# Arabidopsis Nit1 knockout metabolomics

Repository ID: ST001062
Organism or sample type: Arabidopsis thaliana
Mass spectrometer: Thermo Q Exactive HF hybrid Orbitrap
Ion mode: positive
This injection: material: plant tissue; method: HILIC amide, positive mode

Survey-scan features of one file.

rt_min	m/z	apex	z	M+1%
5.69	568.251	6.1e6	1	28
5.69	439.197	7.9e6	1	23
5.69	474.234	5.1e6	1	20
5.69	127.087	4.4e6	1	7
5.69	473.202	3.4e6	1	23
5.69	133.101	3.1e6	1	10
5.69	318.155	2.7e6	1	14
5.69	614.245	2.1e6	1	28
5.69	137.096	2.0e6	1	11
5.69	421.186	1.8e6	1	20
5.69	502.265	1.8e6	1	32
5.69	120.102	1.6e6	-	-
5.69	515.261	1.6e6	1	34
5.69	516.180	1.1e6	1	24
5.69	388.161	1.1e6	1	22
5.70	208.064	3.3e6	1	8
5.71	276.127	5.9e6	1	14
5.71	74.060	4.4e6	1	4
5.71	237.112	3.2e6	1	13
5.71	225.149	2.4e6	1	21
5.71	250.129	2.2e6	1	16
5.71	114.037	1.9e6	-	-
5.71	455.192	1.1e6	-	-
5.72	130.069	1.8e6	-	-
5.73	504.157	1.1e6	1	21
5.73	212.059	1.0e6	-	-
5.74	616.087	6.3e6	1	26
5.74	114.037	4.5e6	1	3
5.74	163.040	4.0e6	-	-
5.74	422.061	3.3e6	1	13
5.74	294.101	2.6e6	-	-
5.74	85.524	1.2e6	-	-
5.74	178.036	1.1e6	-	-
5.75	209.154	3.9e6	1	16
5.75	82.065	3.1e6	-	-
5.75	192.066	1.7e6	-	-
5.75	87.026	1.7e6	-	-
5.75	147.077	1.5e6	-	-
5.75	309.083	1.5e6	-	-
5.75	81.022	1.3e6	-	-
5.75	422.166	3.3e6	1	21
5.75	443.167	1.1e6	-	-
5.77	272.113	3.9e6	1	14
5.77	302.124	2.0e6	-	-
5.77	95.061	1.2e6	-	-
5.77	492.245	1.2e6	1	26
5.77	170.118	1.5e6	-	-
5.77	116.107	1.4e6	-	-
5.78	100.076	7.4e6	-	-
5.78	119.016	4.6e6	1	4
5.80	388.161	5.8e6	1	18
5.80	625.177	3.6e6	1	33
5.80	492.208	2.4e6	1	24
5.80	235.119	1.9e6	1	14
5.80	116.107	1.6e6	-	-
5.80	343.150	1.1e6	1	24
5.80	358.150	4.7e6	1	22
5.80	573.489	4.0e6	1	43
5.80	343.089	3.1e6	1	10
5.80	575.504	2.6e6	1	40
5.80	631.277	2.6e6	1	48
5.80	850.545	1.6e6	1	41
5.80	277.122	1.1e6	-	-
5.80	133.080	1.0e6	-	-
5.81	102.128	1.9e6	-	-
5.81	262.119	1.9e6	1	12
5.81	355.118	1.2e6	-	-
5.82	100.076	7.2e6	-	-
5.82	205.123	2.0e6	1	12
5.82	112.076	1.2e6	-	-
5.82	490.229	7.9e6	1	22
5.82	305.150	4.5e6	1	19
5.82	305.087	2.9e6	-	-
5.82	207.138	2.2e6	1	12
5.82	143.034	1.6e6	-	-
5.82	339.072	1.6e6	-	-
5.82	351.156	1.4e6	-	-
5.83	384.166	2.0e6	1	18
5.83	159.085	1.8e6	-	-
5.83	116.071	1.5e6	-	-
5.83	226.108	1.1e6	-	-
5.84	265.119	7.1e6	1	14
5.84	112.051	7.1e6	-	-
5.84	338.124	6.1e6	1	17
5.84	144.066	3.4e6	-	-
5.84	152.074	2.5e6	-	-
5.84	144.982	1.8e6	-	-
5.84	499.169	1.6e6	-	-
5.84	130.065	1.6e6	-	-
5.84	180.087	1.3e6	-	-
5.84	228.098	1.2e6	-	-
5.85	381.203	4.4e6	1	21
5.85	500.177	4.3e6	-	-
5.85	471.198	4.1e6	-	-
5.85	422.203	2.6e6	1	22
5.85	298.150	1.9e6	-	-
5.85	409.111	1.6e6	1	15
5.85	468.151	1.6e6	-	-
5.85	522.159	1.1e6	-	-
5.85	160.097	4.2e6	-	-
5.87	162.041	8.8e6	-	-
5.87	175.039	4.6e6	1	14
5.87	134.063	2.9e6	-	-
5.87	147.044	2.7e6	1	10
5.87	119.049	1.7e6	-	-
5.87	91.054	1.5e6	-	-
5.87	116.071	1.5e6	-	-
5.87	202.126	1.2e6	-	-
5.87	366.176	1.2e6	-	-
5.87	472.202	1.0e6	-	-
5.88	341.087	9.1e6	1	14
5.88	172.119	8.7e6	1	6
5.88	698.194	6.8e6	1	33
5.88	501.187	4.1e6	1	29
5.88	633.293	3.1e6	1	38
5.88	703.149	2.9e6	1	37
5.88	102.092	2.1e6	-	-
5.88	471.177	2.0e6	1	22
5.88	193.159	1.9e6	-	-
5.88	314.092	1.7e6	-	-
5.88	340.079	1.6e6	-	-
5.88	210.135	1.5e6	-	-
5.88	241.082	1.5e6	-	-
5.88	273.109	1.4e6	1	16
5.88	436.182	1.3e6	1	22
5.88	148.061	1.3e6	-	-
5.88	386.145	1.2e6	1	16
5.88	296.117	1.1e6	-	-
5.88	160.097	7.0e6	1	9
5.89	172.097	7.3e6	1	9
5.91	100.076	7.8e6	-	-
5.91	165.095	5.7e6	1	9
5.91	374.145	3.5e6	1	20
5.91	327.148	2.7e6	1	15
5.91	205.137	1.9e6	1	11
5.92	433.113	3.0e6	1	23
5.92	552.208	2.8e6	1	33
5.92	287.055	1.3e6	-	-
5.93	156.113	5.0e6	1	7
5.93	339.108	1.8e6	1	17
5.93	307.166	1.7e6	1	17
5.93	367.169	1.3e6	-	-
5.94	363.069	7.4e6	1	15
5.94	219.116	4.9e6	1	11
5.94	305.150	3.7e6	1	20
5.94	84.045	2.2e6	-	-
5.94	371.146	1.7e6	1	15
5.94	541.359	1.7e6	1	29
5.94	539.343	1.5e6	1	28
5.94	104.107	1.2e6	-	-
5.94	309.101	1.2e6	-	-
5.94	719.123	1.0e6	1	32
5.94	409.090	1.6e6	1	20
5.95	398.185	8.3e6	1	18
5.95	354.176	6.8e6	1	17
5.95	302.124	1.5e6	1	11
5.95	236.132	1.1e6	-	-
5.96	476.250	2.0e6	1	21
5.97	383.128	3.9e6	1	19
5.97	381.202	3.9e6	1	25
5.97	130.065	3.1e6	-	-
5.97	344.103	2.0e6	1	19
5.97	500.156	1.2e6	1	21
5.97	245.186	1.1e6	-	-
5.97	221.085	1.1e6	-	-
5.98	100.076	7.3e6	-	-
5.98	496.106	3.4e6	1	18
5.98	479.080	3.1e6	1	22
5.98	558.191	1.2e6	-	-
5.98	99.778	1.1e6	-	-
5.99	119.053	2.4e6	-	-
5.99	381.112	2.2e6	-	-
5.99	448.203	1.3e6	1	37
5.99	380.104	1.1e6	-	-
5.99	366.101	1.1e6	-	-
6.01	483.122	4.6e6	1	21
6.01	189.048	2.5e6	-	-
6.01	118.065	2.2e6	-	-
6.01	174.037	2.1e6	-	-
6.01	418.192	2.0e6	1	29
6.01	461.239	1.4e6	1	31
6.01	208.057	1.1e6	-	-
6.01	173.030	1.1e6	-	-
6.01	190.056	1.0e6	-	-
6.02	485.166	6.8e6	1	23
6.02	146.064	6.0e6	-	-
6.02	449.069	4.7e6	1	17
6.02	351.102	2.3e6	1	19
6.02	498.170	2.1e6	1	32
6.02	377.146	1.7e6	1	22
6.02	350.094	1.6e6	-	-
6.02	222.080	1.3e6	-	-
6.02	92.276	1.2e6	-	-
6.02	304.042	1.0e6	-	-
6.02	498.093	1.7e6	1	23
6.03	148.025	7.4e6	-	-
6.03	328.089	2.3e6	1	10
6.04	635.272	1.5e6	1	46
6.04	287.160	1.0e6	1	23
6.04	352.161	1.7e6	-	-
